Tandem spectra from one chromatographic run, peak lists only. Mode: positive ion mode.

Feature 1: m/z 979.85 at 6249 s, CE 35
696.78 <1.00>
697.81 <0.85>
695.68 <0.35>
836.76 <0.23>
837.91 <0.15>
963.87 <0.05>
864.64 <0.03>
905.82 <0.03>
543.46 <0.03>
923.12 <0.03>
680.45 <0.02>
923.83 <0.02>
297.28 <0.02>
865.70 <0.02>
682.57 <0.02>
919.68 <0.02>
709.25 <0.02>
724.97 <0.02>

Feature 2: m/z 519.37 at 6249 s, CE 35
321.28 <1.00>
377.35 <0.60>
376.53 <0.59>
320.38 <0.53>
503.62 <0.45>
490.44 <0.30>
409.50 <0.30>
319.12 <0.23>
433.45 <0.20>
375.20 <0.17>
293.39 <0.16>
349.26 <0.14>
294.15 <0.14>
351.26 <0.12>
295.24 <0.09>
489.15 <0.09>
380.41 <0.09>
275.18 <0.08>

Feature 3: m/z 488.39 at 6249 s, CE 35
470.46 <1.00>
471.33 <0.78>
457.11 <0.52>
294.99 <0.51>
374.37 <0.43>
210.26 <0.43>
198.66 <0.29>
357.31 <0.26>
430.05 <0.24>
453.36 <0.24>
303.41 <0.22>
298.97 <0.22>
158.93 <0.21>
317.04 <0.21>
144.97 <0.21>
442.69 <0.21>
177.12 <0.20>
441.35 <0.20>

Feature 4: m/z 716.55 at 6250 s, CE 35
699.39 <1.00>
698.41 <0.07>
503.39 <0.07>
328.99 <0.07>
655.43 <0.04>
285.13 <0.04>
611.25 <0.03>
595.31 <0.03>
264.97 <0.02>
353.22 <0.02>
309.11 <0.02>
648.53 <0.02>
649.41 <0.02>
567.32 <0.01>
373.14 <0.01>
599.45 <0.01>
397.13 <0.01>
562.18 <0.01>

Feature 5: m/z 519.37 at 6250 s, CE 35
320.52 <1.00>
321.45 <0.97>
377.39 <0.94>
503.50 <0.77>
319.26 <0.58>
376.40 <0.51>
490.35 <0.32>
433.29 <0.32>
375.29 <0.17>
293.61 <0.17>
461.53 <0.15>
409.47 <0.14>
463.58 <0.13>
351.41 <0.12>
350.21 <0.11>
459.59 <0.10>
502.60 <0.10>
420.37 <0.08>

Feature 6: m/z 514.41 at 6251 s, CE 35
498.50 <1.00>
453.43 <0.77>
467.51 <0.32>
485.04 <0.26>
397.20 <0.20>
353.41 <0.19>
271.22 <0.17>
403.63 <0.13>
188.14 <0.12>
428.64 <0.12>
257.62 <0.11>
229.08 <0.10>
341.25 <0.10>
238.05 <0.09>
355.58 <0.09>
374.10 <0.09>
303.57 <0.09>
481.53 <0.08>

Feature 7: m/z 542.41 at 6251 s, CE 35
423.32 <1.00>
511.27 <0.28>
479.34 <0.21>
524.58 <0.21>
215.08 <0.15>
493.18 <0.14>
523.96 <0.14>
286.40 <0.12>
395.34 <0.11>
525.19 <0.09>
243.12 <0.07>
451.34 <0.07>
506.54 <0.04>
384.32 <0.04>
445.81 <0.03>
498.61 <0.03>
456.60 <0.03>
475.28 <0.02>

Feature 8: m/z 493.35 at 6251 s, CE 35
436.40 <1.00>
466.38 <0.57>
437.38 <0.41>
480.34 <0.35>
323.37 <0.29>
467.40 <0.27>
322.26 <0.18>
407.37 <0.17>
295.40 <0.17>
422.35 <0.14>
379.52 <0.12>
481.38 <0.10>
378.66 <0.10>
477.46 <0.10>
421.42 <0.08>
435.31 <0.06>
423.38 <0.05>
449.36 <0.05>

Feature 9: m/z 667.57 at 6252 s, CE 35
523.56 <1.00>
541.13 <0.40>
383.37 <0.29>
401.18 <0.05>
540.01 <0.02>
563.36 <0.02>
562.60 <0.01>
561.75 <0.01>

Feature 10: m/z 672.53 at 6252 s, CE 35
655.37 <1.00>
654.76 <0.18>
459.30 <0.07>
329.08 <0.05>
611.23 <0.05>
653.80 <0.05>
285.12 <0.04>
567.40 <0.04>
353.14 <0.03>
264.99 <0.03>
549.25 <0.03>
641.47 <0.03>
584.53 <0.02>
551.55 <0.02>
416.83 <0.02>
415.17 <0.02>
309.00 <0.02>
523.20 <0.02>

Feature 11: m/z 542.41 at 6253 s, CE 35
423.46 <1.00>
479.53 <0.38>
524.38 <0.34>
511.25 <0.29>
493.28 <0.20>
510.42 <0.15>
492.32 <0.13>
506.70 <0.12>
243.34 <0.11>
475.28 <0.10>
525.22 <0.10>
297.12 <0.09>
395.41 <0.07>
257.63 <0.06>
484.09 <0.06>
382.57 <0.06>
411.43 <0.06>
279.38 <0.06>

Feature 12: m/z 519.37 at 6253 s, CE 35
319.25 <1.00>
375.29 <0.62>
320.28 <0.31>
489.28 <0.21>
376.45 <0.18>
293.20 <0.10>
349.31 <0.07>
291.29 <0.04>
431.55 <0.04>
503.64 <0.03>
294.28 <0.03>
502.69 <0.03>
501.82 <0.03>
471.18 <0.02>
432.26 <0.02>
350.47 <0.02>
201.30 <0.02>
461.49 <0.02>

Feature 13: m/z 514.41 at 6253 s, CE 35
467.39 <1.00>
453.41 <0.90>
498.42 <0.85>
485.11 <0.44>
481.48 <0.43>
397.31 <0.42>
353.43 <0.41>
428.26 <0.31>
499.28 <0.26>
271.20 <0.19>
303.35 <0.18>
399.32 <0.16>
283.58 <0.14>
327.23 <0.14>
355.47 <0.14>
291.05 <0.13>
235.22 <0.11>
237.17 <0.11>

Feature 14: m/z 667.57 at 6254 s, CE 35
523.53 <1.00>
541.13 <0.40>
383.45 <0.36>
401.04 <0.09>
562.64 <0.02>
563.48 <0.02>
579.43 <0.01>

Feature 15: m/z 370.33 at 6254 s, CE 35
352.24 <1.00>
324.11 <0.51>
132.08 <0.33>
339.12 <0.02>

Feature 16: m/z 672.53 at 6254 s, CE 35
655.48 <1.00>
654.76 <0.14>
329.06 <0.08>
459.26 <0.07>
309.15 <0.04>
567.41 <0.02>
584.30 <0.02>
285.35 <0.02>
605.21 <0.02>
611.30 <0.02>
545.33 <0.02>
653.71 <0.02>
441.22 <0.01>
207.23 <0.01>
535.48 <0.01>
523.09 <0.01>
398.25 <0.01>
371.34 <0.01>

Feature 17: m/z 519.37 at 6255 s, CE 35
319.22 <1.00>
375.31 <0.55>
320.24 <0.32>
376.25 <0.23>
489.43 <0.18>
502.40 <0.09>
349.39 <0.08>
293.29 <0.07>
488.77 <0.05>
347.54 <0.05>
471.32 <0.04>
291.14 <0.04>
377.06 <0.03>
484.57 <0.03>
354.39 <0.03>
503.37 <0.03>
452.76 <0.02>
460.24 <0.02>

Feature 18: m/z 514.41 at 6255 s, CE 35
397.42 <1.00>
499.02 <0.62>
498.21 <0.41>
456.46 <0.34>
484.75 <0.29>
291.12 <0.25>
208.60 <0.24>
271.09 <0.23>
345.97 <0.21>
467.25 <0.21>
383.63 <0.20>
279.15 <0.20>
265.13 <0.19>
340.87 <0.18>
303.54 <0.18>
202.39 <0.17>
243.25 <0.16>
165.07 <0.16>

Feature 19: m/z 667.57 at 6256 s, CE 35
523.53 <1.00>
383.40 <0.51>
541.24 <0.35>
401.06 <0.12>
540.61 <0.07>
563.64 <0.01>
551.42 <0.01>
562.77 <0.01>
423.71 <0.01>

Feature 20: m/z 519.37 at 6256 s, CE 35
319.28 <1.00>
375.35 <0.62>
349.23 <0.06>
501.64 <0.04>
293.34 <0.04>
291.16 <0.04>
442.41 <0.03>
220.94 <0.03>
441.42 <0.02>
320.30 <0.02>
469.55 <0.02>
353.23 <0.02>
445.16 <0.02>
431.25 <0.01>
470.46 <0.01>
500.65 <0.01>
159.22 <0.01>
173.29 <0.01>

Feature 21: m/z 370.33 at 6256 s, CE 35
352.27 <1.00>
324.10 <0.57>
132.04 <0.42>
307.21 <0.01>
339.20 <0.01>

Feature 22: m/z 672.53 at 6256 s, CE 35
655.30 <1.00>
459.37 <0.07>
285.17 <0.05>
329.19 <0.04>
653.91 <0.04>
611.39 <0.04>
309.15 <0.03>
623.03 <0.03>
636.54 <0.02>
415.25 <0.02>
567.36 <0.02>
265.16 <0.01>
353.38 <0.01>
527.43 <0.01>
551.27 <0.01>
613.72 <0.01>
397.28 <0.01>
523.38 <0.01>

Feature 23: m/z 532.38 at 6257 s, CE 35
441.37 <1.00>
381.31 <0.67>
158.92 <0.21>
514.68 <0.07>
464.44 <0.05>
501.20 <0.04>
355.37 <0.04>
513.62 <0.04>
482.82 <0.04>
427.35 <0.04>
319.39 <0.03>
481.87 <0.03>
497.41 <0.03>
395.35 <0.03>
500.08 <0.03>
444.60 <0.02>
496.32 <0.02>
465.40 <0.02>

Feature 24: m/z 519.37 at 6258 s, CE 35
319.31 <1.00>
375.33 <0.56>
293.35 <0.07>
291.24 <0.04>
442.43 <0.04>
501.77 <0.04>
349.33 <0.04>
441.21 <0.03>
500.97 <0.03>
347.38 <0.02>
470.43 <0.02>
459.40 <0.01>
159.03 <0.01>
500.30 <0.01>
431.41 <0.01>
361.36 <0.01>
243.07 <0.01>

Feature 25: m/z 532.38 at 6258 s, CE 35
441.37 <1.00>
381.43 <0.64>
159.01 <0.16>
482.40 <0.05>
427.41 <0.04>
501.17 <0.04>
465.62 <0.04>
514.53 <0.04>
483.42 <0.03>
355.27 <0.03>
443.55 <0.02>
513.48 <0.02>
464.71 <0.02>
356.32 <0.02>
500.49 <0.02>
473.87 <0.02>
499.81 <0.02>
445.47 <0.02>

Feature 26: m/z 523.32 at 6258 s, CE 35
463.34 <1.00>
365.32 <0.26>
321.32 <0.06>
505.38 <0.04>
403.37 <0.03>
381.41 <0.03>
304.98 <0.02>
299.43 <0.02>
478.48 <0.02>
464.43 <0.01>
322.57 <0.01>

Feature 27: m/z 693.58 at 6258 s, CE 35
549.62 <1.00>
567.20 <0.30>
383.47 <0.27>
401.39 <0.06>
623.56 <0.05>
400.67 <0.04>
563.40 <0.04>
521.44 <0.03>
297.39 <0.03>
423.40 <0.03>
587.72 <0.03>
675.61 <0.03>
658.41 <0.03>
577.36 <0.03>
367.39 <0.03>
548.93 <0.03>
382.84 <0.03>
605.75 <0.03>

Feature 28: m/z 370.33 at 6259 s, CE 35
352.26 <1.00>
324.14 <0.60>
131.97 <0.35>
321.36 <0.03>
142.17 <0.02>
314.46 <0.01>
334.32 <0.01>
309.17 <0.01>
247.99 <0.01>
339.42 <0.01>
191.23 <0.01>
353.32 <0.01>
302.80 <0.01>

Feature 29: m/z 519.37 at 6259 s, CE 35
319.28 <1.00>
375.37 <0.52>
501.64 <0.08>
293.24 <0.07>
291.38 <0.06>
442.26 <0.05>
349.34 <0.04>
500.77 <0.04>
347.34 <0.03>
441.53 <0.02>
431.42 <0.02>
159.03 <0.02>
459.48 <0.02>
499.85 <0.01>
317.31 <0.01>
483.36 <0.01>

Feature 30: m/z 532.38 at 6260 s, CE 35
441.35 <1.00>
381.32 <0.62>
159.02 <0.20>
501.04 <0.06>
464.53 <0.06>
482.56 <0.05>
514.54 <0.03>
201.22 <0.02>
465.44 <0.02>
513.42 <0.01>
427.29 <0.01>
265.32 <0.01>
355.42 <0.01>
319.25 <0.01>

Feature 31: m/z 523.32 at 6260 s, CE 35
463.34 <1.00>
365.38 <0.18>
403.33 <0.06>
381.30 <0.03>
322.32 <0.02>
321.04 <0.01>
377.33 <0.01>
378.42 <0.01>
505.47 <0.01>

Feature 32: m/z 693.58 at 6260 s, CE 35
549.61 <1.00>
383.40 <0.30>
567.24 <0.23>
400.97 <0.06>
605.49 <0.05>
589.36 <0.04>
577.52 <0.03>
623.50 <0.03>
457.48 <0.02>
566.10 <0.02>
587.84 <0.02>
633.62 <0.02>
630.86 <0.02>
658.48 <0.02>
630.05 <0.01>
619.68 <0.01>
662.20 <0.01>
675.72 <0.01>

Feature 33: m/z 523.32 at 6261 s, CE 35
463.31 <1.00>
365.32 <0.17>
403.39 <0.05>
381.43 <0.02>
322.30 <0.02>
378.38 <0.02>
321.33 <0.01>

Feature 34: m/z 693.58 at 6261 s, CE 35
549.53 <1.00>
383.48 <0.31>
567.31 <0.29>
400.92 <0.06>
587.60 <0.05>
605.61 <0.04>
675.49 <0.03>
623.42 <0.02>
521.61 <0.02>
566.55 <0.02>
588.92 <0.02>
589.67 <0.01>
577.35 <0.01>
661.83 <0.01>
635.37 <0.01>
591.67 <0.01>
606.54 <0.01>

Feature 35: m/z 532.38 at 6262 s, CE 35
441.27 <1.00>
381.37 <0.38>
442.42 <0.38>
382.39 <0.23>
158.97 <0.18>
445.31 <0.12>
500.74 <0.07>
501.71 <0.03>
160.04 <0.03>
291.24 <0.03>
473.33 <0.02>
515.57 <0.02>
417.30 <0.02>
319.45 <0.02>
263.14 <0.02>
471.72 <0.02>
428.48 <0.01>
459.11 <0.01>

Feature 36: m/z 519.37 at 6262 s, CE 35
319.27 <1.00>
375.27 <0.46>
320.36 <0.21>
376.38 <0.11>
489.39 <0.05>
293.27 <0.05>
291.23 <0.05>
349.43 <0.04>
502.57 <0.04>
347.32 <0.02>
488.67 <0.02>
501.46 <0.02>
471.28 <0.02>
443.52 <0.01>
503.26 <0.01>
403.78 <0.01>

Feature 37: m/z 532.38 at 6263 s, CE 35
441.35 <1.00>
381.32 <0.53>
442.41 <0.44>
159.00 <0.24>
382.32 <0.22>
445.48 <0.15>
500.76 <0.08>
440.69 <0.08>
319.43 <0.04>
291.29 <0.04>
501.96 <0.03>
515.56 <0.02>
417.33 <0.02>
265.20 <0.01>
160.00 <0.01>
263.33 <0.01>
473.48 <0.01>

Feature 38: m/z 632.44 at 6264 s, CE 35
441.27 <1.00>
381.27 <0.43>
614.71 <0.20>
550.13 <0.09>
613.34 <0.07>
544.53 <0.07>
597.31 <0.06>
201.24 <0.06>
543.63 <0.05>
369.32 <0.05>
483.40 <0.05>
335.24 <0.05>
571.64 <0.05>
572.48 <0.04>
615.72 <0.04>
239.14 <0.03>
370.45 <0.03>
574.48 <0.03>

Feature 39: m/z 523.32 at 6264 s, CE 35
463.36 <1.00>
464.38 <0.67>
365.29 <0.21>
366.36 <0.08>
403.41 <0.07>
404.42 <0.04>
381.38 <0.03>
506.61 <0.02>
493.34 <0.02>
435.38 <0.01>
382.58 <0.01>
434.29 <0.01>

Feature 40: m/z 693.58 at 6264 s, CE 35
549.63 <1.00>
550.65 <0.55>
383.39 <0.35>
567.25 <0.21>
663.50 <0.20>
568.34 <0.19>
384.41 <0.08>
401.01 <0.08>
676.57 <0.03>
495.67 <0.03>
297.47 <0.02>
578.74 <0.02>
298.23 <0.02>
587.76 <0.02>
295.31 <0.02>
605.02 <0.02>
677.75 <0.02>
406.01 <0.01>

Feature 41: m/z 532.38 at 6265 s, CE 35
441.29 <1.00>
381.34 <0.46>
442.38 <0.42>
382.45 <0.28>
158.94 <0.19>
445.42 <0.07>
500.98 <0.04>
160.09 <0.03>
319.26 <0.02>
291.36 <0.02>
417.19 <0.02>
325.34 <0.02>
500.22 <0.01>
514.37 <0.01>
458.88 <0.01>

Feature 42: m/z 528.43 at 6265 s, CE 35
479.37 <1.00>
353.34 <0.18>
497.26 <0.10>
201.19 <0.07>
511.40 <0.05>
510.29 <0.03>
423.42 <0.02>
327.25 <0.02>
325.33 <0.02>
229.23 <0.01>
271.55 <0.01>
409.43 <0.01>

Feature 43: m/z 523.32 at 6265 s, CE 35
463.37 <1.00>
464.35 <0.40>
365.34 <0.20>
366.42 <0.06>
403.32 <0.05>
404.42 <0.03>
381.41 <0.03>
382.52 <0.01>

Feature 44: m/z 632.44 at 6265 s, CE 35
441.39 <1.00>
381.42 <0.28>
614.59 <0.14>
440.72 <0.14>
500.82 <0.13>
543.38 <0.09>
550.49 <0.06>
613.63 <0.05>
585.45 <0.03>
573.51 <0.03>
482.74 <0.02>
615.39 <0.02>
601.61 <0.02>
335.53 <0.02>
544.36 <0.02>
549.67 <0.02>
465.47 <0.02>
349.42 <0.02>

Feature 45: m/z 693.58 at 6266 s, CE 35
549.56 <1.00>
550.55 <0.38>
383.38 <0.29>
567.29 <0.28>
568.25 <0.13>
384.45 <0.09>
663.43 <0.08>
401.04 <0.08>
566.64 <0.05>
588.71 <0.03>
605.56 <0.03>
587.50 <0.02>
589.57 <0.02>
607.42 <0.01>
457.36 <0.01>
402.12 <0.01>
676.57 <0.01>

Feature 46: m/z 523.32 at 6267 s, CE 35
463.35 <1.00>
464.39 <0.54>
365.37 <0.21>
403.32 <0.06>
366.32 <0.06>
404.38 <0.03>
381.30 <0.02>
506.67 <0.02>
382.51 <0.01>

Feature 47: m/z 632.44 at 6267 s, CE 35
441.27 <1.00>
381.33 <0.15>
500.82 <0.07>
544.68 <0.04>
545.62 <0.04>
419.64 <0.04>
501.48 <0.03>
597.30 <0.03>
614.36 <0.03>
334.33 <0.02>
491.88 <0.02>
483.40 <0.02>
305.57 <0.02>
432.58 <0.02>
383.25 <0.02>
327.29 <0.02>
480.90 <0.02>
335.48 <0.02>

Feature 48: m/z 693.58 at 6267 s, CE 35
549.51 <1.00>
550.65 <0.76>
383.39 <0.37>
567.18 <0.35>
568.49 <0.19>
663.33 <0.19>
400.95 <0.11>
384.43 <0.09>
401.93 <0.05>
607.30 <0.05>
588.59 <0.05>
676.41 <0.04>
587.55 <0.04>
589.66 <0.04>
538.85 <0.02>
297.40 <0.02>
605.42 <0.02>
645.65 <0.02>

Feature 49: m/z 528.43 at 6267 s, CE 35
479.41 <1.00>
353.36 <0.19>
497.29 <0.11>
201.15 <0.09>
325.24 <0.05>
511.27 <0.05>
423.39 <0.04>
327.30 <0.03>
510.61 <0.03>
409.30 <0.02>
229.26 <0.02>
271.28 <0.02>
496.68 <0.02>
217.21 <0.01>

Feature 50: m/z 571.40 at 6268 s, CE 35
441.34 <1.00>
521.45 <0.39>
553.53 <0.29>
500.78 <0.27>
479.55 <0.16>
552.60 <0.12>
522.40 <0.10>
369.20 <0.08>
525.38 <0.07>
243.22 <0.07>
405.40 <0.06>
495.53 <0.06>
278.32 <0.06>
420.63 <0.06>
443.55 <0.05>
433.24 <0.05>
315.43 <0.05>
261.48 <0.05>

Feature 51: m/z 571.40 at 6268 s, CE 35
441.29 <1.00>
521.22 <0.58>
552.75 <0.32>
553.50 <0.26>
500.45 <0.18>
522.40 <0.18>
501.17 <0.16>
503.22 <0.13>
433.24 <0.12>
539.23 <0.11>
405.31 <0.10>
554.51 <0.10>
423.47 <0.08>
507.23 <0.07>
497.39 <0.07>
477.12 <0.07>
380.96 <0.06>
451.17 <0.06>

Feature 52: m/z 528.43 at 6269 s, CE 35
479.40 <1.00>
353.37 <0.18>
497.41 <0.09>
201.15 <0.07>
511.14 <0.06>
423.40 <0.04>
325.34 <0.03>
496.78 <0.03>
509.87 <0.02>
229.27 <0.01>
468.45 <0.01>
327.31 <0.01>

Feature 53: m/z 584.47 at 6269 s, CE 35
567.31 <1.00>
371.26 <0.05>
329.20 <0.05>
535.14 <0.04>
523.27 <0.03>
284.95 <0.03>
479.34 <0.03>
309.06 <0.03>
549.34 <0.02>
553.47 <0.01>
264.99 <0.01>
491.51 <0.01>
451.33 <0.01>

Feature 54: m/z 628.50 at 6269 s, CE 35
611.34 <1.00>
479.41 <0.27>
610.71 <0.14>
353.02 <0.07>
415.35 <0.05>
523.38 <0.04>
561.51 <0.04>
285.10 <0.04>
264.99 <0.04>
609.62 <0.04>
597.00 <0.04>
567.36 <0.04>
353.65 <0.03>
371.17 <0.03>
578.21 <0.03>
328.74 <0.03>
491.44 <0.03>
477.16 <0.03>

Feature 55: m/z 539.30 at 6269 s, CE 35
520.36 <1.00>
521.49 <0.71>
264.43 <0.69>
507.48 <0.40>
479.31 <0.15>
508.40 <0.15>
494.61 <0.14>
503.39 <0.12>
422.16 <0.11>
481.38 <0.09>
475.47 <0.09>
424.48 <0.08>
511.32 <0.07>
483.51 <0.07>
451.52 <0.07>
489.29 <0.07>
450.58 <0.07>
465.42 <0.07>

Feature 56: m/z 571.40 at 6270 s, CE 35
441.35 <1.00>
521.10 <0.43>
553.38 <0.30>
552.59 <0.28>
500.65 <0.26>
539.25 <0.25>
522.38 <0.12>
467.43 <0.11>
405.54 <0.10>
451.38 <0.10>
501.30 <0.09>
243.24 <0.09>
433.32 <0.07>
468.43 <0.07>
439.43 <0.06>
261.37 <0.06>
503.23 <0.06>
493.27 <0.05>

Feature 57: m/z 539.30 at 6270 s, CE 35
520.48 <1.00>
264.29 <0.70>
521.37 <0.40>
507.21 <0.22>
479.17 <0.12>
503.52 <0.11>
493.32 <0.10>
265.21 <0.09>
451.45 <0.09>
494.50 <0.09>
480.63 <0.08>
308.99 <0.07>
353.53 <0.07>
481.46 <0.07>
508.41 <0.07>
489.45 <0.07>
426.48 <0.06>
436.56 <0.06>

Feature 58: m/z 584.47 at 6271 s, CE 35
567.35 <1.00>
329.16 <0.07>
371.31 <0.05>
479.39 <0.04>
285.09 <0.04>
327.26 <0.02>
221.01 <0.02>
535.57 <0.02>
524.52 <0.02>
548.98 <0.02>
265.06 <0.02>
463.30 <0.01>
523.71 <0.01>
553.39 <0.01>
521.58 <0.01>

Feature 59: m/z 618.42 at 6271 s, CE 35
441.40 <1.00>
500.92 <0.31>
381.30 <0.22>
600.44 <0.20>
569.34 <0.09>
440.63 <0.07>
551.49 <0.06>
464.64 <0.06>
532.41 <0.06>
560.88 <0.05>
481.09 <0.05>
558.24 <0.05>
306.53 <0.05>
406.46 <0.05>
529.72 <0.04>
376.28 <0.04>
461.48 <0.04>
528.99 <0.04>

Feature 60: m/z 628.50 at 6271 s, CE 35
611.34 <1.00>
479.44 <0.21>
597.26 <0.10>
329.07 <0.08>
523.47 <0.07>
610.13 <0.05>
591.82 <0.05>
540.93 <0.05>
579.22 <0.05>
285.23 <0.04>
457.43 <0.04>
491.50 <0.03>
353.21 <0.03>
292.25 <0.03>
477.34 <0.03>
499.38 <0.03>
309.23 <0.03>
463.43 <0.02>

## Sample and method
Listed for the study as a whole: food metagenome, blank sample
Acquired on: LTQ-FT (Thermo Fisher Scientific)
Sample: food: Cheese (Parmesan); organism: food metagenome
Project: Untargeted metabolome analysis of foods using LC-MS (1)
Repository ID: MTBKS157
